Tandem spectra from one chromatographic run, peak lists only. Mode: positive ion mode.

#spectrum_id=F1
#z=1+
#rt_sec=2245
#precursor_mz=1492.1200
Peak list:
732.6074 : 66
733.6135 : 89
734.6125 : 53
746.7448 : 8
747.6816 : 11
748.6069 : 7
758.6075 : 62
759.6187 : 100
760.6251 : 75
772.7368 : 8
773.6167 : 13
774.6727 : 10
916.7338 : 6
1433.1377 : 11
$$$$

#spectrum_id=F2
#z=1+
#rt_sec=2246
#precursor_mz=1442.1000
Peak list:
184.0731 : 100
185.0767 : 21
186.0774 : 10
223.8353 : 2
232.9346 : 2
305.7367 : 2
322.3364 : 2
336.0265 : 2
502.5133 : 2
733.4520 : 2
1014.8776 : 2
1242.6163 : 2
1245.0735 : 2
1331.4636 : 2
$$$$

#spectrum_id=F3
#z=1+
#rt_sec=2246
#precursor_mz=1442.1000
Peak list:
706.5920 : 21
707.5746 : 80
708.5641 : 78
709.6077 : 61
710.5928 : 24
720.6302 : 9
723.5875 : 9
732.6138 : 21
733.6496 : 82
734.6198 : 100
735.6783 : 76
736.6719 : 21
748.6454 : 8
1383.1870 : 12
$$$$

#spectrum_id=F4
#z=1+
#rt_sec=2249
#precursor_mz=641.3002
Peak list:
249.1986 : 4
267.2468 : 77
340.0028 : 24
419.2589 : 4
420.2433 : 8
476.4140 : 4
528.3021 : 10
529.3052 : 5
583.3796 : 13
584.3715 : 100
585.3828 : 40
622.8176 : 3
624.2343 : 96
624.9264 : 3
$$$$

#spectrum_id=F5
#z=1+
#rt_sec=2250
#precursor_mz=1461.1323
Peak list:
685.6857 : 3
703.6082 : 53
717.6306 : 3
728.6390 : 3
729.6057 : 5
732.5837 : 3
754.6232 : 3
755.6746 : 3
758.6071 : 83
759.5812 : 2
772.6925 : 10
861.7418 : 2
915.6493 : 3
941.6821 : 100
$$$$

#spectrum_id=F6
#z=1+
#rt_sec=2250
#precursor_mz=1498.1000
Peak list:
732.5770 : 75
733.6166 : 80
734.6466 : 42
746.7272 : 8
747.6892 : 17
748.5933 : 7
764.5822 : 46
765.7118 : 100
766.6322 : 90
778.8263 : 8
779.7311 : 10
780.6896 : 8
792.7250 : 8
1439.1029 : 11
$$$$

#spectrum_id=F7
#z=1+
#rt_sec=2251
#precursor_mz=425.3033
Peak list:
165.0556 : 3
175.1155 : 9
203.1224 : 37
204.1042 : 4
205.1429 : 2
221.1326 : 3
233.1747 : 6
243.0849 : 3
257.1043 : 28
313.1672 : 20
368.2605 : 4
369.2616 : 100
397.3207 : 3
407.3165 : 5
$$$$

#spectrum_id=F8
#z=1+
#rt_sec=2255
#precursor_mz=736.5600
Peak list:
90.0111 : 1
124.9983 : 1
146.1006 : 1
184.0731 : 100
185.0769 : 40
186.0776 : 45
187.0808 : 10
223.2426 : 1
238.8969 : 1
275.0952 : 1
360.3593 : 1
385.7369 : 1
582.8647 : 1
705.8551 : 1
$$$$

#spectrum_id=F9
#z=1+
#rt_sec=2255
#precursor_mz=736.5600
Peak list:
184.0334 : 100
185.0439 : 49
186.0309 : 51
187.0091 : 14
188.1287 : 3
499.4152 : 1
551.6607 : 2
595.6248 : 5
677.5624 : 3
718.5867 : 2
$$$$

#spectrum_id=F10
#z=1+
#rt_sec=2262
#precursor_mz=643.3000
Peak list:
249.2375 : 2
267.2504 : 39
268.2751 : 17
269.2516 : 14
309.3201 : 2
340.0240 : 10
341.0628 : 3
341.9572 : 12
585.7021 : 2
586.4521 : 2
587.4196 : 1
624.6586 : 2
625.5214 : 13
626.2885 : 100
$$$$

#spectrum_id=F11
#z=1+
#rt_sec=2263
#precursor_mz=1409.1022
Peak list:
677.6071 : 2
702.6617 : 2
703.6959 : 47
705.8868 : 5
706.6070 : 60
717.6885 : 5
720.5947 : 8
732.8365 : 2
733.6990 : 2
809.7592 : 2
887.8220 : 2
888.6979 : 2
889.6824 : 100
1350.0713 : 1
$$$$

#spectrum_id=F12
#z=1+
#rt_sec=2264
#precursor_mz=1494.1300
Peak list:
732.6013 : 30
733.5975 : 70
734.6123 : 91
735.6067 : 58
736.5790 : 19
748.7072 : 11
749.6820 : 11
758.6395 : 23
759.6283 : 68
760.6215 : 100
761.6290 : 85
762.6260 : 33
774.6123 : 15
1435.2485 : 20
$$$$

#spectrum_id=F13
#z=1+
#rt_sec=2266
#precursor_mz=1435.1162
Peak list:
685.6582 : 1
702.7139 : 2
703.6461 : 61
717.7555 : 3
732.6038 : 80
733.6245 : 1
746.6434 : 10
788.6831 : 1
817.8013 : 1
835.8057 : 1
886.8420 : 2
915.0166 : 3
915.7048 : 100
1376.1543 : 1
$$$$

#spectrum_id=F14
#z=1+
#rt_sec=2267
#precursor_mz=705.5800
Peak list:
184.0431 : 100
185.0974 : 30
186.0431 : 7
626.5404 : 2
686.1375 : 1
687.6663 : 16
688.8101 : 1
$$$$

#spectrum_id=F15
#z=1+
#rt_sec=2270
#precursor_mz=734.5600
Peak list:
184.0432 : 100
185.0448 : 31
186.0490 : 13
$$$$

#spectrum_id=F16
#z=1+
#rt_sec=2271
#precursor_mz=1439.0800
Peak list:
706.5719 : 93
707.5863 : 81
720.6823 : 13
721.7122 : 10
732.6000 : 89
733.6345 : 100
734.5532 : 4
746.6135 : 11
747.6764 : 12
889.7225 : 6
890.7218 : 5
915.7527 : 4
916.7406 : 7
1380.1729 : 10
$$$$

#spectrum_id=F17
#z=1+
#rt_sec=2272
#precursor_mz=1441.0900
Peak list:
706.5906 : 35
707.5858 : 86
708.5828 : 76
709.6043 : 28
721.6235 : 12
722.5684 : 12
732.5985 : 32
733.6072 : 97
734.6828 : 100
735.6982 : 37
747.6169 : 14
748.7218 : 10
917.8990 : 7
1382.1652 : 14
$$$$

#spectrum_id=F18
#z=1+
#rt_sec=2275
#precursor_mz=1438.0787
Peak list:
704.7162 : 2
705.9802 : 4
706.5956 : 100
707.5159 : 2
720.6052 : 14
732.5934 : 98
733.6254 : 3
734.6690 : 2
746.6715 : 12
889.7577 : 7
915.6759 : 6
916.8307 : 1
917.7858 : 3
1379.1631 : 6
$$$$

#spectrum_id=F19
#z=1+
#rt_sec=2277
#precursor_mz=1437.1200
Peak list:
678.7545 : 20
679.6415 : 21
703.6539 : 46
704.7198 : 57
705.6600 : 38
732.5930 : 58
733.6305 : 100
734.5884 : 39
747.6857 : 12
758.6273 : 17
759.7192 : 18
915.7681 : 38
916.6414 : 91
917.7048 : 78
$$$$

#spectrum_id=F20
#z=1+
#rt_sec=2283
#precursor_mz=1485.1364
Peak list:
702.8149 : 3
703.6122 : 51
717.6722 : 2
732.7295 : 4
733.7203 : 3
752.6617 : 6
753.6960 : 5
782.6287 : 98
783.5673 : 4
796.7280 : 11
906.6993 : 3
965.6897 : 100
966.5632 : 4
1426.2335 : 3
$$$$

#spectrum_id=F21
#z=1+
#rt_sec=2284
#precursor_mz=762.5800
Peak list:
124.9995 : 2
184.0731 : 100
185.0768 : 27
186.0775 : 26
187.0813 : 6
$$$$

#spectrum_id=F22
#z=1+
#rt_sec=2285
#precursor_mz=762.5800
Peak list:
184.0308 : 100
185.0219 : 39
186.0441 : 38
187.0688 : 8
373.1203 : 1
496.4473 : 1
563.6130 : 1
577.5643 : 80
578.6641 : 1
621.6131 : 26
638.5192 : 3
703.5090 : 5
719.5278 : 3
744.6917 : 5
$$$$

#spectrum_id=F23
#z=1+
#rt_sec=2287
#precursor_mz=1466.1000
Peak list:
706.6138 : 3
707.6584 : 6
732.6263 : 54
733.6138 : 100
734.6069 : 66
746.6616 : 10
747.6736 : 12
748.6794 : 9
758.7063 : 4
759.6891 : 5
915.7257 : 2
916.7587 : 5
917.6946 : 3
1407.2295 : 10
$$$$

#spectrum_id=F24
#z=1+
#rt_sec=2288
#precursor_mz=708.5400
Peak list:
124.9998 : 2
184.0732 : 100
185.0768 : 28
186.0777 : 12
$$$$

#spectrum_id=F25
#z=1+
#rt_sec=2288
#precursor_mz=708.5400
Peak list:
184.0321 : 100
185.0356 : 33
186.0237 : 14
652.5633 : 3
$$$$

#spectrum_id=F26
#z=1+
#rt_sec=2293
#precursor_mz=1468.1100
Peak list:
732.6155 : 44
733.5835 : 73
734.5886 : 100
735.6148 : 73
736.6208 : 51
746.6377 : 5
747.6819 : 11
748.6065 : 12
749.6093 : 5
750.6927 : 6
760.7036 : 6
915.7339 : 5
917.7738 : 6
1409.1123 : 7
$$$$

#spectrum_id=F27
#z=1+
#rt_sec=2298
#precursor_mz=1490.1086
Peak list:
706.7134 : 1
707.6797 : 2
732.6438 : 92
746.6453 : 12
758.6487 : 100
759.6674 : 2
772.6509 : 13
783.7183 : 3
784.7396 : 2
817.7856 : 1
843.8192 : 1
915.7867 : 5
941.8040 : 5
1431.2430 : 6
$$$$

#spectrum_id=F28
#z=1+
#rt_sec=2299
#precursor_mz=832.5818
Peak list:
184.0462 : 100
504.3608 : 1
522.3530 : 2
550.3639 : 1
568.4672 : 1
633.6917 : 2
647.5715 : 3
648.5417 : 10
649.5422 : 4
771.6181 : 5
772.5688 : 56
773.5792 : 22
814.5073 : 2
$$$$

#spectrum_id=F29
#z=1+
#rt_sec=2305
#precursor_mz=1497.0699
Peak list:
732.6345 : 65
733.7066 : 41
737.7705 : 8
738.7491 : 12
759.7140 : 14
760.7349 : 9
764.6454 : 100
765.7295 : 47
767.9342 : 7
778.6824 : 9
782.6824 : 8
792.8221 : 13
916.6461 : 10
1438.2688 : 13
$$$$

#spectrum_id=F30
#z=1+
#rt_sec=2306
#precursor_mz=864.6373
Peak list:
102.9604 : 4
103.9500 : 4
109.8447 : 4
184.0730 : 67
185.0773 : 4
256.2627 : 9
266.2834 : 8
284.2946 : 19
302.3070 : 5
409.2097 : 4
522.5232 : 100
540.5323 : 6
790.5540 : 4
861.1609 : 4
$$$$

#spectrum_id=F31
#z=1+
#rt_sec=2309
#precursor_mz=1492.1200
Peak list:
732.6083 : 60
733.6101 : 85
734.6810 : 43
746.6317 : 7
747.7397 : 13
748.7074 : 5
758.6302 : 65
759.6199 : 100
760.6185 : 63
772.6336 : 7
773.6455 : 19
774.6873 : 7
942.6984 : 5
1433.2086 : 10
$$$$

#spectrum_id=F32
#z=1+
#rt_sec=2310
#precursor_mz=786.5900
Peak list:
120.9661 : 1
124.9998 : 2
164.0079 : 2
184.0731 : 100
185.0768 : 21
186.0775 : 13
187.0809 : 2
623.5027 : 1
645.4850 : 5
$$$$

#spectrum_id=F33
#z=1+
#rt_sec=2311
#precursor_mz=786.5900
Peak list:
184.0155 : 100
185.0302 : 25
186.0128 : 11
186.9445 : 2
601.6243 : 1
645.5233 : 18
663.5480 : 2
727.5294 : 4
743.5281 : 21
$$$$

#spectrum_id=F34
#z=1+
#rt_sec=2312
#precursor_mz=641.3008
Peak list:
151.0958 : 1
249.2263 : 4
267.2182 : 72
284.3456 : 1
339.9847 : 22
584.4412 : 2
585.4189 : 1
622.4484 : 1
624.2327 : 100
$$$$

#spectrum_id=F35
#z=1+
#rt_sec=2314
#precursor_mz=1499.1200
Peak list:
732.6131 : 47
733.6056 : 43
746.7318 : 7
747.6734 : 9
766.6599 : 83
767.6384 : 100
780.7529 : 7
781.7289 : 5
782.9639 : 4
792.7438 : 5
793.7632 : 8
915.7285 : 8
916.6766 : 4
1440.1885 : 6
$$$$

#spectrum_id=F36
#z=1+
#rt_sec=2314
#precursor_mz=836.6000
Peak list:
184.0266 : 100
185.0170 : 20
185.9948 : 3
522.3700 : 1
523.4342 : 2
553.4128 : 1
651.5945 : 15
754.6149 : 1
818.6229 : 1
$$$$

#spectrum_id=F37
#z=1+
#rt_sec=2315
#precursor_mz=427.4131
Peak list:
97.1084 : 55
111.0839 : 64
125.0431 : 64
139.0834 : 35
153.0919 : 45
167.1169 : 30
209.1713 : 35
223.1683 : 31
237.1833 : 30
265.2541 : 30
335.3292 : 100
337.3337 : 41
353.3686 : 64
409.3633 : 87
$$$$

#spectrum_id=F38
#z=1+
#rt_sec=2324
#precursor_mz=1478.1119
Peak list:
719.6836 : 2
720.6448 : 87
732.6521 : 11
733.6527 : 1
734.6522 : 15
746.6654 : 12
758.6292 : 100
759.5246 : 3
760.6834 : 3
772.7518 : 13
805.7870 : 1
903.7085 : 3
941.7882 : 5
1419.2739 : 8
$$$$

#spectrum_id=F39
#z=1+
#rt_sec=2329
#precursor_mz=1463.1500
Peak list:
704.7325 : 4
705.6707 : 63
719.7592 : 4
758.6371 : 100
759.6418 : 4
760.7041 : 2
772.6535 : 7
861.9017 : 2
882.6682 : 1
888.7667 : 2
941.7006 : 95
942.6486 : 4
943.6147 : 2
1404.2661 : 3
$$$$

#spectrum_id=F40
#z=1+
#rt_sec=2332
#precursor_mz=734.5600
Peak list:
184.0252 : 100
185.0233 : 28
186.0137 : 12
350.2420 : 5
385.2556 : 2
498.4459 : 1
716.5621 : 2
$$$$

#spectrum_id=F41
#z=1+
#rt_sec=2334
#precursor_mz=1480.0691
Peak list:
720.6033 : 50
721.6558 : 74
722.6427 : 55
734.7133 : 12
735.5122 : 19
746.7075 : 9
747.6012 : 14
748.8342 : 16
758.6788 : 52
759.7290 : 100
760.7264 : 51
772.7047 : 10
773.7917 : 13
1421.2788 : 18
$$$$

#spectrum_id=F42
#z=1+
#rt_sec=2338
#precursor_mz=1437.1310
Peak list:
678.6195 : 2
679.5756 : 1
704.8005 : 4
705.6541 : 67
706.5801 : 1
719.6857 : 4
732.6132 : 100
733.6316 : 3
746.6898 : 8
888.7303 : 2
915.6853 : 91
916.7257 : 2
917.8442 : 1
1378.1971 : 2
$$$$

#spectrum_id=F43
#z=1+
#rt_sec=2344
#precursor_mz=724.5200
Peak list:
266.2674 : 2
267.2530 : 2
268.2184 : 1
359.2773 : 18
360.2706 : 32
361.2602 : 26
364.2737 : 71
365.2701 : 100
366.2637 : 55
583.5553 : 7
612.3035 : 1
648.4655 : 2
668.4317 : 10
706.5901 : 33
$$$$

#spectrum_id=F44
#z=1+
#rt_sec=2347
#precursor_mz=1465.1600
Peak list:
705.6044 : 32
706.6320 : 66
707.6310 : 37
732.5625 : 24
733.6546 : 33
758.6299 : 56
759.6134 : 100
760.6203 : 48
773.6515 : 10
774.7567 : 9
941.7260 : 27
942.6864 : 65
943.6913 : 52
1406.2540 : 7
$$$$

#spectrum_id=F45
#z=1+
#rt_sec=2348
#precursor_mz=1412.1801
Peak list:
705.6257 : 53
706.6473 : 100
707.6434 : 54
719.6859 : 2
720.6608 : 5
721.8323 : 2
888.6985 : 15
889.7145 : 57
890.6935 : 48
891.5815 : 2
1353.2107 : 1
$$$$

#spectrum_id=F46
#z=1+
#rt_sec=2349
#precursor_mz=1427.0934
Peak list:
443.6653 : 5
506.4872 : 5
705.7528 : 12
706.7135 : 47
707.7596 : 39
720.6910 : 50
721.6414 : 69
722.6018 : 43
735.8460 : 4
903.6777 : 6
904.8271 : 100
905.8394 : 73
1368.6755 : 4
1409.1184 : 3
$$$$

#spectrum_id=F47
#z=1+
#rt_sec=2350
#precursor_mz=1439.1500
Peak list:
705.6754 : 33
706.6630 : 66
707.7533 : 44
720.7548 : 8
732.6364 : 67
733.6483 : 100
734.6442 : 46
746.7407 : 8
747.7570 : 10
748.8220 : 3
915.6936 : 29
916.7175 : 65
917.7004 : 56
1380.2495 : 5
$$$$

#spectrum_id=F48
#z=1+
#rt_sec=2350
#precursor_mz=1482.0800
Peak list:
720.8043 : 46
721.7827 : 64
722.6826 : 26
723.6049 : 45
735.6627 : 36
736.7601 : 45
759.9196 : 70
760.6679 : 100
761.6954 : 58
766.7159 : 36
775.6638 : 20
776.7387 : 28
942.7061 : 27
1228.0876 : 29
$$$$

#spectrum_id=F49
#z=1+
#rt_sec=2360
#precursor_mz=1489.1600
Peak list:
704.6426 : 2
705.6271 : 58
706.6501 : 5
707.6606 : 3
719.7665 : 3
782.7761 : 4
783.6769 : 8
784.6918 : 100
785.6556 : 4
798.6865 : 11
966.7815 : 6
967.7191 : 92
968.9266 : 3
1430.2449 : 3
$$$$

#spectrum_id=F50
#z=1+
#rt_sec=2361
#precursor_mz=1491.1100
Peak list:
706.7603 : 39
707.7155 : 21
732.6339 : 90
733.6332 : 93
746.7130 : 17
758.6407 : 88
759.6421 : 100
772.6644 : 18
773.7047 : 19
784.6500 : 25
785.6891 : 58
786.7549 : 26
968.8271 : 41
969.7955 : 31
$$$$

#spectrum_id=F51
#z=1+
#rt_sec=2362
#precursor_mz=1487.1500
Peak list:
703.6814 : 11
705.6434 : 51
719.6833 : 4
754.5829 : 2
780.7012 : 3
781.6162 : 7
782.6076 : 100
783.6556 : 3
784.6747 : 15
796.7900 : 7
965.6675 : 79
966.6943 : 4
967.7988 : 18
1428.1909 : 3
$$$$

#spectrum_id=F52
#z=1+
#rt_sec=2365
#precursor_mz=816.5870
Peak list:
184.0421 : 100
506.3488 : 3
550.3580 : 18
605.6331 : 1
631.6327 : 23
675.6779 : 10
756.5966 : 3
757.5681 : 2
758.6505 : 1
798.5759 : 3
$$$$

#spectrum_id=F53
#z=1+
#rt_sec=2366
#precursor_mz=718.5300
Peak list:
184.0277 : 18
184.9818 : 3
556.5816 : 8
575.5627 : 8
576.5991 : 13
577.5724 : 100
578.4189 : 2
700.6592 : 2
$$$$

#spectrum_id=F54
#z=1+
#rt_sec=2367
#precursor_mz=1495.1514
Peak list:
704.4691 : 3
705.6400 : 57
719.6624 : 4
733.6762 : 2
736.6582 : 2
759.6776 : 2
762.5894 : 2
763.7267 : 2
790.6456 : 100
791.6658 : 4
804.7289 : 10
973.6860 : 74
974.4521 : 4
1436.2433 : 2
$$$$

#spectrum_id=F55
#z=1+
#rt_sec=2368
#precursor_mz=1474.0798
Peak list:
690.6672 : 75
716.5892 : 83
730.6537 : 11
732.6271 : 15
742.6868 : 41
758.5897 : 86
759.7612 : 9
768.6709 : 20
769.6546 : 13
772.7716 : 11
784.6360 : 100
798.6902 : 12
941.6973 : 12
1415.1968 : 16
$$$$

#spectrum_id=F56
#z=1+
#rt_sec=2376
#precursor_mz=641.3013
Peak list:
267.2343 : 73
283.3258 : 3
339.9975 : 21
341.2759 : 1
355.3380 : 2
529.4484 : 3
584.3656 : 9
585.4382 : 27
622.5335 : 4
624.1967 : 100
$$$$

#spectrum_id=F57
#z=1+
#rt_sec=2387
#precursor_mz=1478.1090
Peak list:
720.5908 : 95
732.5984 : 52
734.6594 : 13
746.6132 : 53
747.2910 : 2
758.6052 : 100
759.6571 : 2
760.6974 : 10
772.7654 : 18
805.7902 : 2
903.7870 : 3
929.7607 : 4
941.7328 : 5
1419.1960 : 9
$$$$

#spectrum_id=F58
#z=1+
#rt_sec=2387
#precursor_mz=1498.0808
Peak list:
690.6042 : 87
706.5814 : 33
707.5723 : 15
708.7198 : 13
732.6313 : 38
740.7065 : 23
758.6916 : 19
766.6074 : 73
790.6292 : 24
791.7345 : 48
792.6804 : 40
808.7380 : 100
822.6849 : 21
975.9374 : 16
$$$$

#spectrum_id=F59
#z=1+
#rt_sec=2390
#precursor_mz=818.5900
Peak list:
184.0112 : 100
185.0022 : 18
186.0304 : 3
506.3826 : 2
507.4178 : 2
550.3353 : 5
551.3491 : 12
552.3491 : 3
633.6238 : 4
759.5569 : 2
801.5068 : 1
$$$$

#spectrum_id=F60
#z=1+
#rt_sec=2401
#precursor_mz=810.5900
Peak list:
184.0285 : 100
185.0134 : 15
186.0485 : 3
463.2570 : 1
506.3411 : 2
528.3151 : 5
529.2787 : 1
625.6483 : 3
669.6241 : 2
750.6428 : 1
751.6250 : 1
767.6724 : 1
810.5859 : 28
$$$$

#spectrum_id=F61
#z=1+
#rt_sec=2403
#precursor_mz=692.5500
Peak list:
184.0552 : 100
185.0394 : 24
186.0539 : 10
450.3403 : 1
451.3362 : 4
452.3383 : 3
482.4366 : 1
551.5312 : 2
636.4625 : 5
$$$$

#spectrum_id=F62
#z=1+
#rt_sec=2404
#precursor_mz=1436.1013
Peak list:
690.5808 : 85
691.6520 : 1
704.5972 : 12
716.6105 : 8
720.6082 : 6
730.6111 : 2
746.6276 : 100
747.5658 : 2
760.6378 : 14
873.7465 : 3
929.6687 : 9
1377.1104 : 6
$$$$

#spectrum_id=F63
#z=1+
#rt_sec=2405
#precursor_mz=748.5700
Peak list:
124.9997 : 2
184.0732 : 100
185.0768 : 25
186.0776 : 10
$$$$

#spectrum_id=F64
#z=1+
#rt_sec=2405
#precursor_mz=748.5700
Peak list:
184.0532 : 100
185.0451 : 27
186.0714 : 9
359.2748 : 5
364.2514 : 2
385.3594 : 1
388.3234 : 3
390.2872 : 18
730.5908 : 4
$$$$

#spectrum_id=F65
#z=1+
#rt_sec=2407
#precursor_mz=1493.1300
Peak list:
720.6427 : 3
721.6656 : 3
733.6329 : 3
734.5941 : 3
746.6115 : 100
747.6071 : 100
759.7402 : 2
760.6442 : 16
761.6777 : 12
772.7133 : 2
773.7271 : 4
929.7505 : 4
930.7843 : 7
1434.1107 : 7
$$$$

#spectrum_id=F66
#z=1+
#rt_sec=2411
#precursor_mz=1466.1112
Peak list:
718.6545 : 2
720.5842 : 86
732.6330 : 4
733.5974 : 5
734.6098 : 15
746.6191 : 100
747.6813 : 2
748.5792 : 2
759.8081 : 3
760.6595 : 15
831.8047 : 2
903.7826 : 4
929.6852 : 5
1407.1759 : 7
$$$$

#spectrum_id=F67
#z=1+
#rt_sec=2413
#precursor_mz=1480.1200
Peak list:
690.5818 : 68
720.6431 : 26
721.6682 : 32
722.6469 : 21
732.6117 : 49
733.6450 : 76
734.6203 : 50
746.6193 : 67
747.6390 : 100
748.6294 : 47
758.6464 : 21
759.6458 : 40
760.6406 : 41
790.6237 : 89
$$$$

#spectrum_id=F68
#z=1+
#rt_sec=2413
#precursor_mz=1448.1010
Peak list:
690.5924 : 75
691.4531 : 1
704.6924 : 9
716.6019 : 13
730.7317 : 3
732.6895 : 14
746.6603 : 3
758.6525 : 100
759.9870 : 1
772.7070 : 13
873.8052 : 5
882.7178 : 1
941.7733 : 6
1389.2551 : 6
$$$$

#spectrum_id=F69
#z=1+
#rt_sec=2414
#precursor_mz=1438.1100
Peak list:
690.6112 : 57
691.6005 : 87
692.6100 : 92
705.6263 : 17
706.6199 : 31
718.6071 : 11
720.6304 : 12
732.7173 : 24
746.6364 : 81
747.6486 : 100
748.6443 : 63
760.6260 : 13
761.7136 : 13
1379.1401 : 19
$$$$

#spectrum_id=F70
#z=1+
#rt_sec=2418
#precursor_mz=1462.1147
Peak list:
690.6229 : 40
704.6959 : 6
716.6180 : 95
720.7030 : 2
730.7025 : 12
742.6841 : 3
746.6273 : 100
758.7102 : 5
760.6848 : 10
772.6500 : 43
786.7357 : 6
899.7742 : 5
929.6824 : 7
1403.1345 : 8
$$$$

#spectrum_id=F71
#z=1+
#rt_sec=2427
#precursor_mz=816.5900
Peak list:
184.0066 : 100
184.8641 : 1
506.3792 : 4
550.3601 : 16
631.6070 : 8
674.7228 : 2
675.5716 : 7
755.7051 : 1
756.5302 : 17
757.5265 : 9
772.6046 : 3
773.6122 : 2
798.4665 : 1
$$$$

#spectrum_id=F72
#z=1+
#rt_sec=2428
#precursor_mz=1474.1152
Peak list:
690.5889 : 72
692.6786 : 8
704.5878 : 9
716.5834 : 39
730.7136 : 5
732.7107 : 6
758.6223 : 47
772.6400 : 7
782.7643 : 6
784.6657 : 100
798.6667 : 15
941.7860 : 4
967.7892 : 9
1415.2157 : 10
$$$$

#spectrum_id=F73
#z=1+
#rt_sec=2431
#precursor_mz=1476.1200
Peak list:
690.5914 : 15
691.6031 : 20
692.6056 : 100
717.6857 : 13
718.6075 : 32
758.6363 : 27
759.6910 : 17
760.7101 : 17
784.6433 : 94
785.6433 : 28
786.6196 : 17
798.7355 : 17
967.8000 : 13
1417.1580 : 11
$$$$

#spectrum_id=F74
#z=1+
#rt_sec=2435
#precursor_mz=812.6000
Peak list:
184.0442 : 100
185.0319 : 21
186.0496 : 5
208.0229 : 1
523.4360 : 2
529.3681 : 1
605.6686 : 1
627.6026 : 12
671.5505 : 3
725.5560 : 2
753.5674 : 11
769.5307 : 3
794.7222 : 2
812.6092 : 2
$$$$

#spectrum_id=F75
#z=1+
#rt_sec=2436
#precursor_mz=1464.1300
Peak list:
692.5951 : 100
706.6368 : 20
716.6162 : 17
717.6455 : 32
718.6174 : 88
732.6376 : 35
746.6125 : 67
747.6384 : 35
748.6322 : 22
758.6182 : 14
772.6126 : 74
773.6910 : 13
786.6731 : 13
1405.2474 : 16
$$$$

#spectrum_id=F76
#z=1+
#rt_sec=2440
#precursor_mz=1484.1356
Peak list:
691.7606 : 5
692.6507 : 65
706.5715 : 12
717.5813 : 5
718.6160 : 14
766.7274 : 12
767.6794 : 6
768.6041 : 5
792.6858 : 100
793.7761 : 12
794.6620 : 6
806.6990 : 14
975.7074 : 6
1425.1373 : 5
$$$$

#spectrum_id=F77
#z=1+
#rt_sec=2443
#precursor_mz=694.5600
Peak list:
124.9996 : 1
184.0730 : 100
185.0767 : 28
186.0774 : 13
$$$$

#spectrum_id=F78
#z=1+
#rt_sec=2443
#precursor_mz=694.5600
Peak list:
184.0417 : 100
185.0401 : 35
186.0267 : 14
234.2299 : 1
582.4747 : 1
637.4690 : 3
638.4792 : 16
$$$$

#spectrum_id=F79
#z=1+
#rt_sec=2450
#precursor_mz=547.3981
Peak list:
193.0114 : 2
305.1488 : 100
323.1463 : 24
417.2636 : 1
435.2782 : 56
491.4621 : 1
529.5578 : 4
530.5048 : 4
$$$$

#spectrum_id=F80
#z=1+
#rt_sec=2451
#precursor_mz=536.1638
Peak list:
149.0449 : 44
167.0555 : 15
221.0845 : 10
223.0636 : 9
225.0430 : 4
239.0952 : 6
264.2686 : 5
281.0511 : 62
299.0617 : 100
326.9656 : 3
341.0177 : 7
344.9766 : 27
359.0285 : 16
415.0365 : 34
$$$$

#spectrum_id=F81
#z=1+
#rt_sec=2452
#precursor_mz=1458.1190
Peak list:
690.6856 : 2
691.6465 : 3
692.6334 : 100
693.6309 : 2
706.6375 : 13
716.6684 : 3
742.7070 : 4
766.6442 : 81
767.6637 : 5
768.6432 : 3
780.6807 : 13
875.7789 : 4
949.7183 : 10
1399.2936 : 7
$$$$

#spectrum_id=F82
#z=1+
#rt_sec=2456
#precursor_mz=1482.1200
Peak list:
690.7003 : 14
692.6017 : 9
704.6760 : 3
716.6162 : 86
730.6622 : 12
766.6686 : 100
780.6952 : 12
790.6619 : 9
792.6541 : 28
804.7523 : 3
806.7312 : 4
899.6517 : 5
949.8213 : 5
1423.2063 : 7
$$$$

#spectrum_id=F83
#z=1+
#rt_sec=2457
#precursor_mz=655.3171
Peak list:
263.2107 : 8
281.2294 : 93
339.9528 : 28
341.3640 : 3
369.3881 : 3
371.2332 : 2
509.5101 : 36
531.4938 : 18
543.3620 : 2
598.4536 : 7
599.3304 : 27
636.6459 : 5
637.6523 : 21
638.3065 : 100
$$$$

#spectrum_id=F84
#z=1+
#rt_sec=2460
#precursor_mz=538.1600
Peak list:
149.0447 : 94
150.0434 : 14
151.0414 : 25
167.0551 : 34
281.0508 : 59
282.0514 : 28
283.0478 : 62
299.0612 : 94
300.0618 : 47
301.0584 : 100
344.9755 : 21
346.9733 : 54
361.0259 : 17
417.0340 : 21
$$$$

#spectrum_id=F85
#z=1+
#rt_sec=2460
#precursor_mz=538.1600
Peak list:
281.0201 : 10
282.0180 : 6
283.0246 : 11
299.0190 : 1
301.0614 : 1
504.1725 : 5
505.1142 : 40
505.7566 : 1
520.0864 : 16
521.1544 : 100
$$$$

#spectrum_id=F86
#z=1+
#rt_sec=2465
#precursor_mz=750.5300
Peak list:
184.0541 : 1
266.2512 : 3
267.2617 : 3
364.2766 : 79
365.2668 : 100
366.2696 : 50
385.2836 : 21
386.2781 : 41
387.2838 : 32
390.2753 : 2
391.2757 : 1
609.5556 : 9
731.6454 : 2
732.5880 : 34
$$$$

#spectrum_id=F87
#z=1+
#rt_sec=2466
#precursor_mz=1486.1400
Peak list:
692.6286 : 43
693.6381 : 86
694.6326 : 31
707.6526 : 13
718.6545 : 60
719.7014 : 91
720.6508 : 73
766.6821 : 63
767.7353 : 62
768.6766 : 50
792.6515 : 44
793.6809 : 100
794.6880 : 69
1427.2792 : 19
$$$$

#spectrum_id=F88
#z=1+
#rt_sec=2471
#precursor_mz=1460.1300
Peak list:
692.5884 : 76
693.5975 : 100
694.5934 : 51
707.5859 : 9
716.6078 : 19
718.6093 : 18
742.6159 : 18
744.7076 : 23
766.6276 : 31
767.6213 : 80
768.6119 : 57
781.7109 : 11
782.7567 : 11
1401.1420 : 16
$$$$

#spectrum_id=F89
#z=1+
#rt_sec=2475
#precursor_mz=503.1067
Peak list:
91.0574 : 7
149.0447 : 100
167.0552 : 34
221.0841 : 20
239.0947 : 11
281.0509 : 53
283.0302 : 3
299.0614 : 90
324.9860 : 3
326.9650 : 7
341.0174 : 9
344.9761 : 63
359.0280 : 20
415.0358 : 15
$$$$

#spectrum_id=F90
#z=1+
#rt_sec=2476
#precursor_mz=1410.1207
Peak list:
691.6744 : 2
692.6137 : 92
693.6147 : 19
694.6498 : 7
706.6902 : 13
716.6620 : 5
717.6205 : 10
718.6269 : 100
719.5876 : 3
720.6221 : 2
732.7448 : 13
875.7469 : 9
901.7891 : 7
1351.2516 : 6
$$$$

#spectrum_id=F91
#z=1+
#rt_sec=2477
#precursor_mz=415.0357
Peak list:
91.0574 : 11
119.0854 : 57
326.9652 : 11
344.9760 : 100
399.0043 : 3
415.0357 : 39
$$$$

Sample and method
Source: Homo sapiens
MS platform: LTQ Orbitrap Velos
Preparation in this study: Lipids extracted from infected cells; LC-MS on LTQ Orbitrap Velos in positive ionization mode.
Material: cells
Treatment: icSARS-CoV infection
Time: 72 h post-infection
Strain: 2B4
Dose: MOI 5
Method: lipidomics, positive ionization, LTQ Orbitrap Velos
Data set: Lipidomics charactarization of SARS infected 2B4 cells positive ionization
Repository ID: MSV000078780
